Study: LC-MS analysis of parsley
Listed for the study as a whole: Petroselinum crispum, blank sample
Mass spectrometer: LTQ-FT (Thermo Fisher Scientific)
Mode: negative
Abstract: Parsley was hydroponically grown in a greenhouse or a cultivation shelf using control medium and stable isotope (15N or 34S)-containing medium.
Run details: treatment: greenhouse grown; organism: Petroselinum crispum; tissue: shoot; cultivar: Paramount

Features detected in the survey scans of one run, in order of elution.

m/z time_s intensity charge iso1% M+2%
635.1255 2723 6.5e4 1 28 -
781.3496 2723 4.2e4 1 43 -
697.1618 2723 3.5e4 1 33 -
611.1621 2723 3.3e4 1 32 -
593.2818 2723 3.2e4 1 28 -
1089.3304 2723 2.6e4 1 63 -
1093.3403 2723 2.1e4 1 36 -
453.1407 2723 1.7e4 - - -
567.1722 2725 6.3e4 1 31 -
763.2673 2725 4.6e4 1 44 -
693.2770 2725 2.3e4 - - -
375.1663 2727 9.2e4 1 20 -
827.3549 2727 6.3e4 1 33 -
425.1457 2727 3.9e4 1 21 -
839.2973 2727 2.7e4 1 37 -
1195.3009 2727 2.1e4 - - -
761.2514 2729 9.0e4 1 34 -
761.3240 2729 8.0e4 1 38 -
515.1774 2729 6.3e4 1 21 -
561.1830 2729 4.3e4 1 26 -
549.2194 2729 4.0e4 1 25 -
567.3391 2729 3.8e4 - - -
781.2195 2729 3.6e4 1 36 -
807.2935 2729 2.7e4 - - -
497.1668 2729 2.0e4 1 30 -
997.3195 2729 1.8e4 1 53 -
465.2711 2731 9.4e4 1 24 -
933.3243 2731 7.9e4 1 48 -
1247.3691 2731 4.6e4 1 64 24
1125.2946 2731 4.5e4 1 55 -
947.3397 2731 4.0e4 1 53 -
549.1833 2731 2.6e4 - - -
857.3090 2731 2.5e4 1 42 -
953.4959 2731 2.2e4 1 82 -
847.3254 2731 2.2e4 - - -
599.2558 2731 1.9e4 - - -
1277.3794 2731 1.8e4 - - -
913.2621 2733 6.5e4 1 40 -
927.2779 2733 5.9e4 1 42 -
1227.3065 2733 5.9e4 1 65 21
897.4332 2733 5.5e4 1 43 -
345.1560 2733 3.9e4 1 25 -
1105.2324 2733 3.7e4 1 53 -
465.1985 2733 3.3e4 - - -
849.3402 2733 3.0e4 1 41 -
1243.3596 2733 2.6e4 1 69 -
897.3606 2733 2.4e4 1 42 -
933.4339 2733 2.3e4 1 43 -
741.2614 2733 2.2e4 - - -
947.4119 2733 2.1e4 1 62 -
837.2474 2733 2.0e4 - - -
971.3039 2733 1.9e4 - - -
613.2354 2733 1.8e4 - - -
877.3710 2735 6.3e4 1 38 -
659.1836 2735 5.7e4 1 31 -
633.2407 2735 5.6e4 1 31 -
935.4131 2735 3.6e4 1 46 -
1295.4860 2735 3.0e4 - - -
411.0862 2735 2.7e4 - - -
617.1729 2735 2.7e4 - - -
935.3422 2735 2.6e4 1 52 -
1091.3478 2735 2.6e4 1 63 -
877.2974 2735 2.5e4 - - -
862.2048 2735 2.4e4 - - -
525.1834 2735 1.7e4 - - -
1275.4233 2737 7.1e4 1 67 -
1071.2861 2737 6.1e4 1 48 -
1045.3419 2737 5.0e4 1 56 -
1127.3115 2737 4.9e4 1 59 -
581.6052 2737 4.0e4 - - -
1137.3532 2737 2.7e4 1 56 -
827.2633 2737 2.2e4 1 35 -
937.2843 2737 2.2e4 - - -
985.3211 2737 2.1e4 - - -
1065.4054 2737 1.9e4 - - -
1029.2734 2737 1.9e4 - - -
552.5230 2737 1.8e4 - - -
1117.2909 2739 8.1e4 1 51 26
843.2301 2739 6.2e4 1 27 -
1333.4643 2739 5.2e4 1 61 26
1235.2980 2739 4.9e4 1 62 -
1097.3015 2739 4.7e4 1 56 -
651.1573 2739 4.7e4 1 28 -
885.3039 2739 3.1e4 1 35 -
477.1619 2739 1.8e4 - - -
1281.3397 2742 7.2e4 1 47 -
1103.3835 2742 6.5e4 1 47 -
1223.2972 2742 6.4e4 1 49 23
613.8953 2742 3.2e4 - - -
469.1171 2742 3.0e4 - - -
552.5137 2742 2.9e4 - - -
413.0975 2742 2.6e4 - - -
480.4414 2742 2.5e4 - - -
480.4479 2742 2.5e4 - - -
841.1353 2742 2.2e4 - - -
615.7962 2742 2.1e4 - - -
1348.9375 2742 2.0e4 - - -
407.1350 2742 1.9e4 - - -
469.1143 2742 1.8e4 - - -
621.1469 2744 9.0e4 1 25 -
